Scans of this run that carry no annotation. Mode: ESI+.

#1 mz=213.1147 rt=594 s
{"x": [83.082, 170.191, 195.013, 213.113], "intensity": [7, 9, 5, 100]}

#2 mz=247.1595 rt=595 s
{"x": [122.963, 124.086, 125.089, 147.018, 148.088, 160.085, 189.110, 204.124, 207.128, 247.163], "intensity": [6, 100, 10, 4, 4, 5, 9, 4, 4, 17]}

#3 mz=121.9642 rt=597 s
{"x": [103.953, 121.967], "intensity": [33, 100]}

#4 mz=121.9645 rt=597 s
{"x": [121.087, 121.965, 122.072, 122.097], "intensity": [7, 100, 27, 24]}

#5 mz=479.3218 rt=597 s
{"x": [98.982, 123.049, 124.935, 168.033, 191.054, 252.988, 255.283, 311.132, 431.350, 479.323], "intensity": [14, 5, 7, 4, 5, 3, 4, 17, 3, 100]}

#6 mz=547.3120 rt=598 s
{"x": [124.941, 140.065, 226.952, 311.128, 479.322, 480.316, 486.296, 499.342, 545.367, 545.415], "intensity": [11, 8, 10, 22, 100, 11, 12, 13, 37, 8]}

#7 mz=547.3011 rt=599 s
{"x": [203.131, 226.899, 311.137, 319.232, 408.983, 460.003, 479.324, 480.326, 545.373, 547.309], "intensity": [10, 10, 18, 15, 11, 10, 100, 31, 22, 41]}

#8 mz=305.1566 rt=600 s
{"x": [87.976, 91.052, 113.066, 162.995, 170.027, 172.121, 190.017, 275.154, 303.142, 305.156], "intensity": [6, 26, 11, 8, 13, 12, 19, 7, 10, 100]}

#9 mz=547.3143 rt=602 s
{"x": [252.268, 311.136, 427.310, 479.324, 480.332, 493.918, 497.339, 498.361, 545.378, 547.307], "intensity": [8, 11, 13, 100, 43, 10, 9, 7, 22, 14]}

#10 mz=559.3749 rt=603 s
{"x": [101.068, 125.073, 158.965, 226.948, 298.974, 321.144, 543.479, 544.345, 549.321, 557.407], "intensity": [65, 54, 92, 60, 79, 62, 56, 60, 63, 100]}

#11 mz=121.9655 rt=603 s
{"x": [83.060, 107.060, 121.966], "intensity": [13, 19, 100]}

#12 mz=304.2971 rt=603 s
{"x": [91.054, 168.021, 169.027, 171.998, 190.017, 212.237, 237.015, 258.009, 302.303, 304.298], "intensity": [17, 14, 11, 10, 15, 18, 11, 11, 17, 100]}

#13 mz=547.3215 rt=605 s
{"x": [124.936, 142.947, 238.153, 479.275, 479.322, 480.325, 545.286, 545.365, 545.510, 547.315], "intensity": [16, 13, 9, 16, 100, 12, 8, 17, 11, 38]}

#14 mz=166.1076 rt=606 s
{"x": [83.060, 84.045, 107.062, 123.092, 124.086, 125.086, 148.085, 150.064], "intensity": [6, 3, 3, 4, 100, 10, 5, 5]}

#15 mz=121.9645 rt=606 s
{"x": [121.074, 121.965, 122.068, 122.096], "intensity": [30, 100, 54, 35]}

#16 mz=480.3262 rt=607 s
{"x": [100.988, 124.937, 177.114, 189.047, 223.976, 311.133, 316.194, 331.192, 477.274, 480.330], "intensity": [15, 15, 14, 12, 11, 35, 14, 29, 13, 100]}

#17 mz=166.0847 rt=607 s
{"x": [83.061, 84.042, 93.070, 124.085, 125.089, 126.082, 136.097, 148.087, 150.079], "intensity": [4, 9, 6, 100, 9, 4, 3, 10, 3]}

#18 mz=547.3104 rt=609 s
{"x": [124.938, 254.143, 283.079, 337.164, 479.325, 480.324, 494.256, 545.363, 545.503, 547.311], "intensity": [11, 7, 7, 7, 100, 25, 7, 12, 11, 22]}

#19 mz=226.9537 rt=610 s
{"x": [80.948, 87.976, 90.976, 117.977, 128.107, 142.085, 158.965, 168.081, 184.102, 184.206], "intensity": [3, 4, 100, 3, 4, 3, 39, 7, 5, 3]}

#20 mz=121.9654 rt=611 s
{"x": [80.050, 81.043, 121.967], "intensity": [15, 19, 100]}

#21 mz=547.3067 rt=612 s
{"x": [142.944, 176.066, 334.978, 447.194, 479.320, 480.332, 544.382, 545.297, 545.353, 547.313], "intensity": [10, 7, 6, 7, 100, 25, 7, 16, 15, 21]}

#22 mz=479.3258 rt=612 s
{"x": [90.973, 98.984, 107.970, 124.939, 148.003, 184.887, 195.007, 211.084, 311.151, 479.322], "intensity": [3, 6, 3, 4, 3, 8, 3, 3, 11, 100]}

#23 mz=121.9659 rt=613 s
{"x": [83.058, 121.965], "intensity": [11, 100]}

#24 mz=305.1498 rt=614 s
{"x": [82.944, 87.977, 91.052, 168.034, 170.029, 212.240, 223.099, 237.114, 259.012, 303.142], "intensity": [25, 24, 43, 54, 33, 100, 16, 33, 17, 20]}

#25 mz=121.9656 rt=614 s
{"x": [80.047, 121.965], "intensity": [5, 100]}

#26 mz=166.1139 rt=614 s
{"x": [84.042, 97.084, 106.113, 109.074, 110.082, 124.087, 125.072, 125.091, 126.073, 148.087], "intensity": [9, 3, 4, 5, 3, 100, 6, 8, 3, 7]}

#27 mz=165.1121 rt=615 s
{"x": [83.060, 107.062, 107.080, 122.069, 123.085, 124.087, 125.068, 125.086, 148.087, 165.109], "intensity": [11, 7, 6, 5, 7, 100, 12, 8, 20, 87]}

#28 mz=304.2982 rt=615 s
{"x": [91.054, 104.010, 147.013, 168.019, 168.038, 170.027, 190.019, 212.235, 213.240, 215.014], "intensity": [91, 36, 58, 41, 88, 49, 86, 100, 32, 41]}

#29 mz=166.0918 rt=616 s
{"x": [85.045, 86.060, 109.026, 123.087, 124.086, 125.073, 137.075, 148.087, 149.077, 150.065], "intensity": [2, 2, 3, 4, 100, 13, 3, 8, 4, 2]}

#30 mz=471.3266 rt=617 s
{"x": [107.090, 168.043, 232.983, 240.231, 297.995, 306.009, 337.240, 468.308, 469.211, 471.327], "intensity": [8, 7, 14, 7, 9, 8, 7, 11, 14, 100]}

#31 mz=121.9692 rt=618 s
{"x": [105.185, 121.965], "intensity": [5, 100]}

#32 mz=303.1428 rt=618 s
{"x": [80.946, 103.015, 106.087, 147.013, 165.137, 168.038, 190.021, 212.235, 233.024, 301.135], "intensity": [58, 58, 47, 100, 61, 77, 68, 61, 60, 54]}

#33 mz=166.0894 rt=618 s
{"x": [83.063, 84.045, 111.097, 124.086, 124.115, 125.056, 125.082, 125.102, 148.086, 151.060], "intensity": [5, 3, 2, 100, 2, 2, 5, 4, 5, 2]}

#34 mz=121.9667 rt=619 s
{"x": [121.966, 122.071, 122.094], "intensity": [100, 25, 16]}

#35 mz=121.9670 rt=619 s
{"x": [103.956, 121.965], "intensity": [5, 100]}

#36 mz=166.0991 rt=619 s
{"x": [83.065, 120.083, 123.078, 123.092, 124.047, 124.086, 125.074, 125.087, 148.086, 166.097], "intensity": [4, 3, 3, 3, 3, 62, 9, 9, 3, 100]}

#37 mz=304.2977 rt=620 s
{"x": [87.979, 91.054, 163.136, 168.041, 212.235, 213.247, 243.111, 256.266, 295.103, 304.302], "intensity": [19, 26, 7, 9, 31, 10, 8, 8, 8, 100]}

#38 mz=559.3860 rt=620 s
{"x": [105.000, 128.950, 158.971, 191.008, 226.951, 302.022, 457.284, 515.316, 556.406, 559.378], "intensity": [11, 11, 21, 8, 9, 13, 12, 13, 8, 100]}

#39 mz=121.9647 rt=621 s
{"x": [121.966, 122.092], "intensity": [100, 20]}

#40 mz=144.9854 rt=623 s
{"x": [121.965, 122.969, 123.964, 131.961], "intensity": [100, 2, 2, 15]}

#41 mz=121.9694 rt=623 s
{"x": [80.937], "intensity": [100]}

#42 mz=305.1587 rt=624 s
{"x": [80.947, 104.007, 155.975, 168.038, 168.989, 170.029, 190.015, 212.239, 303.140, 305.155], "intensity": [7, 19, 9, 20, 6, 21, 8, 16, 8, 100]}

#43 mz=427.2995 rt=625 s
{"x": [90.976, 137.054, 158.971, 219.074, 315.013, 358.948, 358.996, 425.183, 425.278, 427.303], "intensity": [49, 10, 9, 8, 9, 9, 14, 11, 9, 100]}

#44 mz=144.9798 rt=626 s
{"x": [121.965, 131.961, 144.981], "intensity": [100, 17, 19]}

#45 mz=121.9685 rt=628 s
{"x": [120.968, 121.075, 121.964, 122.068, 122.095], "intensity": [5, 8, 100, 20, 41]}

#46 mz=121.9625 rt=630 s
{"x": [95.058, 105.069, 121.966], "intensity": [5, 9, 100]}

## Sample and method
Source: Homo sapiens
Acquired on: maXis impact HD
Preparation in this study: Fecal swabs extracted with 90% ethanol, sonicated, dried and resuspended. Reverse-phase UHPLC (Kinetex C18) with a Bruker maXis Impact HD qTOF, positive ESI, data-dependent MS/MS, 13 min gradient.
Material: stool (fecal swab)
Method: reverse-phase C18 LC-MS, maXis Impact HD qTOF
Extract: 90% ethanol-water
Dataset: American Gut Phase 1 - Metabolomics
Repository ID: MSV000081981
